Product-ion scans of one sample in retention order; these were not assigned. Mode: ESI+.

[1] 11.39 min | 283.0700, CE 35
    110.8980 / 16
    174.9776 / 17
    181.1805 / 20
    225.0830 / 16
    283.0697 / 100

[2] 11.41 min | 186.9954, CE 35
    41.0385 / 3
    44.0493 / 2
    57.0696 / 8
    74.0962 / 4
    104.9920 / 100
    130.1588 / 4

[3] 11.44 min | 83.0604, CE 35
    42.0337 / 100

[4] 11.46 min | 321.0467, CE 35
    79.0193 / 5
    80.9475 / 6
    84.9904 / 5
    104.9921 / 6
    145.0717 / 4
    239.0435 / 100
    296.8711 / 5

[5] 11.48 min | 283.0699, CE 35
    56.0612 / 22
    56.0783 / 21
    61.9709 / 21
    72.8746 / 20
    89.0596 / 32
    134.1794 / 23
    190.0616 / 23
    207.0968 / 23
    216.8554 / 20
    234.7499 / 21
    246.1494 / 24
    283.0697 / 100

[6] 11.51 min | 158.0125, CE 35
    49.9434 / 10
    51.9889 / 9
    58.0649 / 100
    106.0138 / 11
    139.1154 / 11

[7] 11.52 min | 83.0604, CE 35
    42.0337 / 100

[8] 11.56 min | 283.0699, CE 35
    68.9787 / 21
    78.9042 / 25
    104.9922 / 27
    138.8997 / 23
    153.8040 / 27
    164.9302 / 25
    205.1406 / 25
    266.0022 / 24
    271.9546 / 23
    283.0696 / 100

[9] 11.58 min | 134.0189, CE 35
    50.7246 / 100
    57.4943 / 72
    77.3048 / 86
    98.8990 / 71
    129.2439 / 66
    132.0135 / 70

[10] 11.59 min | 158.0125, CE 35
    57.0699 / 16
    58.0649 / 100
    134.0630 / 12

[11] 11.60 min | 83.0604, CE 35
    42.0337 / 100

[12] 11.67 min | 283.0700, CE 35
    63.0539 / 34
    105.0755 / 38
    120.0030 / 100
    134.0372 / 35
    215.0465 / 33
    283.0699 / 97

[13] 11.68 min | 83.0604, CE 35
    42.0337 / 100

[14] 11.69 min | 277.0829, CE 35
    53.0596 / 51
    73.0959 / 41
    103.9100 / 38
    106.0965 / 37
    120.0032 / 47
    138.9926 / 53
    147.1128 / 100
    157.1334 / 81
    169.0945 / 82

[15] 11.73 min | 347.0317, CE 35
    59.0603 / 76
    112.0995 / 47
    136.0618 / 45
    164.9292 / 32
    301.8849 / 34
    347.0316 / 100

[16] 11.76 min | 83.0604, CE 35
    42.0337 / 100

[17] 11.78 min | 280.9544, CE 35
    86.0963 / 33
    104.1067 / 100
    104.9920 / 81
    105.1098 / 60
    221.0178 / 49

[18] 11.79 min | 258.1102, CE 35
    60.0806 / 7
    86.0962 / 19
    98.9839 / 3
    104.1068 / 100
    124.9996 / 22
    184.0732 / 6
    258.1100 / 4

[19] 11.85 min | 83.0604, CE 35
    42.0337 / 100

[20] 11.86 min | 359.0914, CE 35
    173.0295 / 4
    191.0401 / 100
    192.0439 / 2

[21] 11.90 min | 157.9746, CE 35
    58.0649 / 100
    63.0168 / 10
    68.8885 / 12

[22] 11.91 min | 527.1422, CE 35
    173.0296 / 2
    191.0400 / 100
    192.0435 / 3
    359.0909 / 22
    381.0726 / 3
    527.1414 / 4

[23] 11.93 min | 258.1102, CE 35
    60.0806 / 6
    86.0962 / 18
    98.9839 / 3
    104.1068 / 100
    124.9996 / 21
    184.0731 / 5
    258.1101 / 4

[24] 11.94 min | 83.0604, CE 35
    42.0337 / 100

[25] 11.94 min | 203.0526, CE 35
    43.0499 / 12
    54.9999 / 15
    61.9277 / 23
    71.0949 / 15
    79.9383 / 18
    86.0766 / 19
    120.9646 / 100
    135.9883 / 18
    145.0709 / 15
    153.0748 / 15
    179.9776 / 22
    181.1770 / 14
    201.1338 / 17

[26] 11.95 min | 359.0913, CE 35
    59.0602 / 3
    98.9750 / 6
    137.8265 / 3
    150.0135 / 5
    165.1276 / 3
    173.0298 / 4
    191.0400 / 100
    229.1428 / 3
    311.2713 / 3

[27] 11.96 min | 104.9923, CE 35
    42.4224 / 12
    51.7084 / 14
    52.1396 / 12
    57.1391 / 13
    64.0156 / 100
    65.4628 / 12
    75.9141 / 12
    83.4787 / 12
    86.5022 / 13

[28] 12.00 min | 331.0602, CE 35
    62.9816 / 3
    98.9839 / 5
    115.9637 / 4
    117.9875 / 3
    132.9792 / 3
    157.9744 / 6
    159.0139 / 6
    159.9979 / 12
    177.0245 / 100
    204.9635 / 3

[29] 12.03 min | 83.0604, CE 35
    42.0337 / 100

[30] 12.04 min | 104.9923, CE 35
    42.9788 / 12
    46.3515 / 10
    50.7248 / 17
    52.1843 / 10
    53.3589 / 12
    55.2208 / 10
    61.8269 / 11
    64.0156 / 100
    83.2327 / 11
    92.8851 / 11

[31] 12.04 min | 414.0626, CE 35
    106.0236 / 3
    124.9372 / 6
    129.9617 / 2
    159.0143 / 6
    159.9979 / 10
    167.9794 / 32
    177.0246 / 100
    185.9898 / 3
    198.9741 / 67
    260.0270 / 62
    379.1991 / 3
    414.0610 / 6

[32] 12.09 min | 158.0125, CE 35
    43.0176 / 19
    58.0649 / 100
    85.0647 / 19
    90.0008 / 13

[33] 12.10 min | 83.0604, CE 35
    42.0337 / 100

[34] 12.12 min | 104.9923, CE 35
    41.6191 / 13
    44.3874 / 13
    44.8692 / 11
    45.7753 / 12
    46.8744 / 10
    50.7246 / 27
    50.7258 / 23
    58.1687 / 12
    60.9544 / 12
    64.0156 / 100
    98.5887 / 14
    102.8358 / 11

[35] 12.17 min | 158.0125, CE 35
    48.9708 / 13
    57.0697 / 21
    58.0650 / 100
    68.8854 / 14

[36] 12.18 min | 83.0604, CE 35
    42.0337 / 100

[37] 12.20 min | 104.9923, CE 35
    64.0156 / 100
    79.0541 / 14
    96.9972 / 12
    97.9014 / 12

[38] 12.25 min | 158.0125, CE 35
    57.0697 / 19
    58.0649 / 100
    85.0645 / 13
    95.0855 / 16

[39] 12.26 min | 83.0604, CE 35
    42.0337 / 100

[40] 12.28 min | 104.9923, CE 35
    47.9305 / 13
    64.0156 / 100
    77.9864 / 15
    95.0489 / 18

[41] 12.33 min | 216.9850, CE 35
    64.9097 / 92
    98.0529 / 78
    124.9374 / 100

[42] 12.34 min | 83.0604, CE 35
    42.0337 / 100

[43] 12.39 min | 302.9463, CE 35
    115.0167 / 3
    120.9611 / 2
    120.9659 / 9
    131.1515 / 3
    204.9691 / 100
    222.9796 / 4
    302.9465 / 17

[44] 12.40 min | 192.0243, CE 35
    40.6334 / 41
    44.8430 / 43
    50.1652 / 46
    53.3561 / 47
    54.7459 / 47
    58.6369 / 44
    62.9815 / 100
    64.9235 / 43
    69.8226 / 43
    91.7354 / 38
    100.4605 / 46
    106.4785 / 40
    110.1427 / 40
    141.5120 / 56
    149.5908 / 58
    149.6010 / 45
    149.6122 / 72
    149.6241 / 65

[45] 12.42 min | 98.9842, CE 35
    43.0177 / 5
    82.9587 / 1
    98.9839 / 100

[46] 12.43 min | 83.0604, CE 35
    42.0337 / 100

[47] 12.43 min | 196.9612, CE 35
    98.9839 / 100

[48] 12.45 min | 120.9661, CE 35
    95.0488 / 79
    104.0573 / 100

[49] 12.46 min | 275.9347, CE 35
    65.9285 / 86
    96.9911 / 98
    161.1951 / 99
    198.1809 / 100

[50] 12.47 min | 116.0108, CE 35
    42.6530 / 12
    50.7255 / 35
    57.3504 / 13
    70.0649 / 100
    72.5895 / 13
    74.0963 / 20
    74.5545 / 12
    89.5200 / 12
    98.9840 / 94

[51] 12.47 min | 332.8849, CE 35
    76.0854 / 42
    84.0440 / 68
    91.0541 / 78
    119.0852 / 100
    149.0598 / 48
    158.1862 / 42

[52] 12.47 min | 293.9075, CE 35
    98.9839 / 100

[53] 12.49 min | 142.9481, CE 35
    42.0338 / 11
    43.0177 / 40
    61.0282 / 100
    88.9925 / 5

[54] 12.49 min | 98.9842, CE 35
    42.0337 / 1
    55.9386 / 1
    62.9628 / 1
    98.9839 / 100

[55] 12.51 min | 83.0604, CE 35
    42.0337 / 100

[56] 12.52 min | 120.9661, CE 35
    46.0054 / 55
    48.0229 / 63
    48.9960 / 75
    53.0047 / 60
    63.9175 / 62
    66.0082 / 59
    67.0424 / 55
    84.9404 / 61
    91.0542 / 74
    104.0575 / 100
    105.0695 / 93
    114.9378 / 63

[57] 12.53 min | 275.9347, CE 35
    75.0145 / 61
    99.9855 / 61
    147.0763 / 100
    149.8412 / 70

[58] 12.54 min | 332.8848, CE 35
    58.0652 / 47
    84.0442 / 49
    91.0542 / 58
    101.0166 / 65
    119.0855 / 100
    126.1338 / 44
    127.8592 / 43
    131.0457 / 46
    279.8331 / 47

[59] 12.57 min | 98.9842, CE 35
    42.0337 / 2
    43.0177 / 6
    71.0601 / 2
    82.8813 / 2
    98.9839 / 100

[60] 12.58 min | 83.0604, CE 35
    42.0337 / 100

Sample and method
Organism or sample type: Homo sapiens
Instrument: Thermo Orbitrap Fusion Lumos Tribrid
Study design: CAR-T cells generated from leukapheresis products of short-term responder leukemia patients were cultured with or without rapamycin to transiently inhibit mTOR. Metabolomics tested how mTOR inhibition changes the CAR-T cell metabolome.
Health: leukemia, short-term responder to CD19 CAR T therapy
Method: HILIC positive mode
Treatment: rapamycin (mTOR inhibitor)
Material: CAR-T cells
Title: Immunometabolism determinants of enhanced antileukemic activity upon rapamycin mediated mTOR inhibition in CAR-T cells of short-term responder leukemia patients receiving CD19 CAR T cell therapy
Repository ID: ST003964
